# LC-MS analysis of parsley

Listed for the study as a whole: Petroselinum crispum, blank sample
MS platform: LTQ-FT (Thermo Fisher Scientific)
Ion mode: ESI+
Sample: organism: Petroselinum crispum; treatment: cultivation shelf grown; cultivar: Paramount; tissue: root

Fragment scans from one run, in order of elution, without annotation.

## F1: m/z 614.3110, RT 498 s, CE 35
573.1761 999
601.1718 854
596.1110 787
567.5444 532
522.7410 444
610.3491 430
576.9664 375
578.8399 371
585.9067 332
590.4064 269
502.3571 212
345.6879 212
608.7567 185
596.9553 169
555.2871 155
450.2244 120
349.1051 112
554.6684 98

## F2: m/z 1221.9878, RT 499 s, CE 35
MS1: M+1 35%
1090.1802 999
990.2163 463
878.0413 179
978.1481 177
890.1400 167
765.9653 62
866.1842 46
979.2401 44

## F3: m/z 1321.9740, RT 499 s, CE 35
1090.2048 999
1190.1912 910
990.0614 400
978.0942 341
1078.0725 333
858.2371 139
1170.3093 125
878.2594 114
991.1755 113
1191.3447 99
1079.1068 85
442.3922 72
965.9340 58
866.1741 53
776.1014 48
999.4521 42

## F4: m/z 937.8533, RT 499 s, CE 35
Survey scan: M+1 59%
435.1834 999
857.0608 807
901.2812 538
446.8035 267
685.2031 256
847.4832 230
338.1956 194
417.0333 169
912.8437 135

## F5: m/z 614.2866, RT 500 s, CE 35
267.1784 999
596.9626 969
610.5465 841
551.9319 723
602.5152 699
578.9139 480
554.2658 472
307.2198 428
599.1210 320
280.7740 299
525.7905 299
595.8114 279
601.3298 250
592.4914 249
609.6872 245
573.8716 213
567.8646 127

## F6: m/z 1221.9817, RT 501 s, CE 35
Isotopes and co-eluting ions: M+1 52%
1090.0975 999
990.1870 611
978.0835 288
890.1351 235
878.1825 127
766.1051 87
1091.0977 64
879.2054 63
778.1189 55
969.9636 44
667.1691 43
1070.2936 41

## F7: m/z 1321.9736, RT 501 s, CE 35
1190.1406 999
1090.2012 615
990.0944 318
978.0522 255
1078.2222 204
878.2871 140
778.1567 87
979.0786 80
1079.1726 62
1191.1890 60
970.0322 43
766.0028 41

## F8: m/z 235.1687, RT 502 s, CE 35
179.1518 999
193.8530 278
217.0156 243
188.9991 94
211.8931 44
123.1125 43
206.9971 40

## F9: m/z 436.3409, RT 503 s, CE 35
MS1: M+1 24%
392.1501 999
391.1324 700
418.7458 117
428.1814 100
167.1341 77
375.2321 58
373.3118 58
392.8153 56
365.9267 43
148.9490 42
326.8441 40

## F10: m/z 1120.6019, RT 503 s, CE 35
990.3732 999
987.7930 173
889.8582 128
790.4098 91

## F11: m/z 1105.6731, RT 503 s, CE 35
1087.0881 999

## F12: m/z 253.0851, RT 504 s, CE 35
235.0095 999
212.0102 405
225.1581 299
151.0342 223
207.0560 204
174.8266 202
127.0186 174
197.0737 154
80.9438 109
211.0430 102
217.1416 88
151.9014 72
225.8272 67
109.1156 67
195.0267 66
181.1647 59
242.9384 51
98.9371 46

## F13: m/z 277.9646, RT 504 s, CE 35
235.1142 999
237.0976 307
236.2729 279
259.9999 79
259.1232 67
231.1234 42

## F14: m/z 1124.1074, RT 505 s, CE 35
1065.9945 999
992.0929 286
991.4314 270
879.0404 259
1106.6985 241
891.1365 161
766.0104 121

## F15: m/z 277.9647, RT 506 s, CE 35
235.2236 999
237.0233 373
259.9860 214
231.0305 58
259.0162 47

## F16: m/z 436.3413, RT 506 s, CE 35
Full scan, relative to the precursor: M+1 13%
392.0576 999
391.0545 414
396.0898 160
416.1193 103
428.4252 48
373.2498 45

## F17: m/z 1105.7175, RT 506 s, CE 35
1074.3938 999
1043.4812 895
1083.6104 373

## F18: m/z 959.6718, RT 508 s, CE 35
853.8297 999

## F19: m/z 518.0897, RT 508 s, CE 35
499.5289 999
504.3561 481
503.3836 440
472.2200 314
477.2188 228
427.9782 221
494.4857 165
444.0529 138
500.1459 114
324.0205 97
424.1463 97

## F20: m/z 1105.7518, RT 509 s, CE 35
1086.4556 999
1088.3975 375

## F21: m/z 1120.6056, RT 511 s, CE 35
990.0791 999
890.3490 321
666.1422 188
564.3759 144

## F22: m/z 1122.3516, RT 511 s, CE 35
990.1033 999
878.1333 214
890.2391 193
991.2738 173
778.1714 167
879.2115 112
969.7764 77
766.2667 65
790.3391 59
678.1454 46

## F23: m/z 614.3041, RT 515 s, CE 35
586.0213 999
596.8578 879
552.8526 836
572.8497 770
550.0020 752
524.0239 640
590.2161 640
568.7817 640
357.2366 578
521.3535 380

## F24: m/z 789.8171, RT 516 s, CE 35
782.8810 999
775.6620 860
772.5950 607
758.8607 500
785.3322 367
743.7575 140
753.8775 139

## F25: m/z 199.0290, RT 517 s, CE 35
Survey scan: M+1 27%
157.8875 999
82.9473 482
97.0276 442
110.9908 291
121.0689 256
106.9650 244
81.0737 204
69.0215 185
92.9346 178
114.0576 178
94.9774 177
128.1087 174
181.1578 152
100.0147 147
163.1460 119
86.0366 89
79.0482 84
125.0576 82

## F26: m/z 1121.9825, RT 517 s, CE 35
990.1317 999
878.0416 291
778.1871 181
890.1053 144
766.0076 113
991.3396 93
891.0171 53

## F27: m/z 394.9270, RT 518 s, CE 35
353.9171 999
339.0399 700
377.1004 700
307.9983 376
385.8687 375
349.1700 347
341.2100 310
380.9675 281
283.1856 263
350.9178 258
311.2264 238
336.2010 232
348.2505 192
265.2069 188
150.0625 182
322.9741 180
161.0255 176
148.8757 164

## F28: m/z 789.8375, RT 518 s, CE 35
777.8136 999
757.0668 319
759.1036 165
660.4299 124
763.5329 111
674.4993 85
772.2667 78
743.8328 57

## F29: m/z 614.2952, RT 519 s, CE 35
572.6118 999
568.9492 886
539.5327 695
567.4158 691
606.1416 594
595.9963 586
577.7940 511
521.2834 500
608.6215 272
579.4370 211
357.3014 198
309.0933 188
597.2937 187
588.6870 128

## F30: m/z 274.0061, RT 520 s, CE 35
232.9807 999
256.0819 693
255.2643 530
250.9465 298
215.2418 215
229.1853 207
215.9651 115
200.9720 113
144.9501 103
186.1182 81
265.3132 81
108.8965 79
174.8322 75
259.0482 74
217.1910 72
230.0881 71
257.9908 58
245.2735 50

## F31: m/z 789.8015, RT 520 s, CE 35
747.0169 999
772.5370 707
744.4332 702
667.7695 500
775.6678 399
774.5826 294
783.8068 202
771.4995 183
664.7778 109

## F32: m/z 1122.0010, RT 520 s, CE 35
990.2336 999
878.1908 300
890.1770 243
778.2394 145
991.2822 139
646.0162 77
678.1029 71
891.1041 63
789.9543 52
667.2924 41

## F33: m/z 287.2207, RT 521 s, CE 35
269.2722 999
203.0601 522
246.0842 315
224.9588 243
223.0707 216
213.1379 183
259.2731 151
124.8546 141
270.0565 130
245.0741 129
163.0082 128
241.0641 127
202.1961 120
243.2937 118
188.9690 100
217.2076 94
161.0224 86
251.0482 84

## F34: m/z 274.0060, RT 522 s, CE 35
255.9555 999
232.9615 775
255.1737 518
228.1863 338
217.2613 181
261.8213 139
203.0604 133
136.9223 125
259.8833 122
144.9783 119
158.8038 105
184.1780 83
230.2429 72
250.9488 62
189.2418 53
174.1974 44

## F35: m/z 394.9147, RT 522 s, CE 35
339.2925 999
377.1963 972
353.3658 914
349.2396 896
376.0657 870
312.9340 729
282.8696 713
373.6769 673
354.0553 543
148.8344 447
255.1082 429
351.3293 417
205.1787 320
375.0738 282
373.0475 270
381.3964 225
265.2623 225
111.0321 222

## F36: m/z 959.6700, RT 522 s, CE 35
927.8041 999

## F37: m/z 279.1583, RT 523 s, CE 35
204.8778 999
149.0025 897
167.0470 893
237.9421 598
261.1090 490
233.0297 284
236.9428 197
252.0059 122
235.0244 111
176.9978 80
262.3029 75
201.0675 70
215.0885 61
195.1902 53
250.1319 49
251.1489 47
249.1082 46

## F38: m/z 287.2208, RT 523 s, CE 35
269.2230 999
203.1071 674
225.0211 325
245.9651 224
124.9267 175
223.0548 159
263.7604 131
217.1504 126
174.9088 119
243.2347 110
259.1717 101
244.9279 92
186.9417 88
275.7136 64
180.8449 59
137.1011 58
200.8498 56
279.9120 49

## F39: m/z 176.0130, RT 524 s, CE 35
158.0826 999
134.9921 585
152.9936 115
148.0480 97
129.9569 87
134.0989 78
136.9644 59
147.1411 50
133.0315 49

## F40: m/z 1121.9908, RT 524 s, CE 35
990.1261 999
890.1138 354
878.1066 129
991.2440 106
767.0060 71
778.0699 70

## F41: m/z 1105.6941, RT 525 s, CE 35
1088.2744 999

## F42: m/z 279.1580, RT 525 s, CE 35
204.8484 999
167.0031 906
148.9878 602
261.1296 563
238.0054 293
232.8868 203
215.1561 118
243.2448 107
204.1966 55
201.1043 52
219.1870 48
221.1250 47
261.9608 47
146.8199 43

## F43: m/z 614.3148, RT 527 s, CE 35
595.8319 999
578.0378 584
579.0858 379
582.2513 356
544.9174 197
571.6743 176
600.0074 176
568.1962 153
570.0692 144

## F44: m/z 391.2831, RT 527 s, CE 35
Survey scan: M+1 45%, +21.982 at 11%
148.9482 999
149.9572 476
280.0162 293
374.0583 173
167.8534 122
167.0008 111
301.9932 98
346.0089 82
375.1413 75
356.9679 45

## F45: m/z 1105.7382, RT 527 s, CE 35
1059.6592 999

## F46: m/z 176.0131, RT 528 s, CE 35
157.9165 999
134.9948 530
148.0605 177
129.9285 112
153.0929 83
160.9578 68
136.8580 55
132.9813 47
167.0897 46

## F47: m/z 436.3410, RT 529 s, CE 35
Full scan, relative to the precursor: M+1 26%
390.9640 999

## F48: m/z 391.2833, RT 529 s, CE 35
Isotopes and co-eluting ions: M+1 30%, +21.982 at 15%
149.0676 999
149.9680 310
166.9237 283
279.0934 256
280.0976 195
371.2109 128
167.9061 95
303.0211 95
348.8887 83
351.1781 51
251.2256 44
373.8460 42

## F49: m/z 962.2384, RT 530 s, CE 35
936.6768 999
933.7286 886
905.9075 392
945.5762 275

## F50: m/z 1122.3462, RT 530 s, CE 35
990.1428 999
991.2527 260
878.1893 234
890.0938 222
778.0545 188
666.1480 116
970.2504 103
880.2943 75
766.3479 69
879.0675 66
534.1957 64
858.2981 57
767.3158 57
779.1405 53
659.0342 51
678.2020 44

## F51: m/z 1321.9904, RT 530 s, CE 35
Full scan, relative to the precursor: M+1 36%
1190.1145 999
1090.1910 527
990.1530 346
978.1625 310
1078.0270 245
878.1812 160
1191.1663 127
766.0488 91
866.1577 79
958.1251 72
1091.1394 67
979.1564 61
966.1135 56

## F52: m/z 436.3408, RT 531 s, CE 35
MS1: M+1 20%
390.9581 999
149.0695 54

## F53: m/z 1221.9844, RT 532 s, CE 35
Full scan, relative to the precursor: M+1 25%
1090.1204 999
990.2213 612
878.1162 230
890.1295 160
778.1688 150
978.1587 146
1091.1693 88
766.2875 55
678.3497 47
879.1246 46

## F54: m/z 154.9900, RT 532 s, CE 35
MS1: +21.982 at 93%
113.8796 999

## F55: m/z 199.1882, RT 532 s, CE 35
158.0147 999
111.0317 464
181.1055 268
69.0743 128
121.9894 62
98.0321 58
84.0479 56
97.0411 49
106.9619 48
121.0061 46
107.9633 45
171.0902 42

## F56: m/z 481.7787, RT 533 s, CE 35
257.1271 999
463.0772 829
338.9525 396
397.2972 358
368.9483 334
461.3560 225
415.3221 215
384.3960 207
355.2133 167
407.7808 162
352.1458 152
387.0069 143
363.1470 129
346.0193 124
404.0255 117
407.0636 105
268.9862 105
439.8850 98

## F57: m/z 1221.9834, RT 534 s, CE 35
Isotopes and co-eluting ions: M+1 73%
1090.1418 999
990.1289 542
878.1899 272
978.1368 162
890.0988 95
1091.2019 79
778.1506 72
1070.1500 58
766.0632 50
879.2103 45
991.1497 44
763.1744 43

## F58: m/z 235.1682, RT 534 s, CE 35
179.0627 999
217.0334 210
193.9555 187
189.0303 73
211.9207 50
206.9789 46

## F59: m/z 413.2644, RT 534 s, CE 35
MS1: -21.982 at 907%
301.2302 999
371.9988 568
394.9936 239
171.0015 216
368.8333 152
372.9920 121
398.1714 111
189.1073 89
390.9440 85
383.9684 77
361.3091 67
377.6522 57
388.0211 57
386.7881 51
193.1377 51
390.0195 41

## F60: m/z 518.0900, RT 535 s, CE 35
500.1373 999
495.2100 989
499.2070 959
488.1994 876
471.9817 749
453.3367 637
483.2234 607
449.1177 488
477.0467 471
492.5667 398
458.4824 302
501.0804 202
467.0339 202
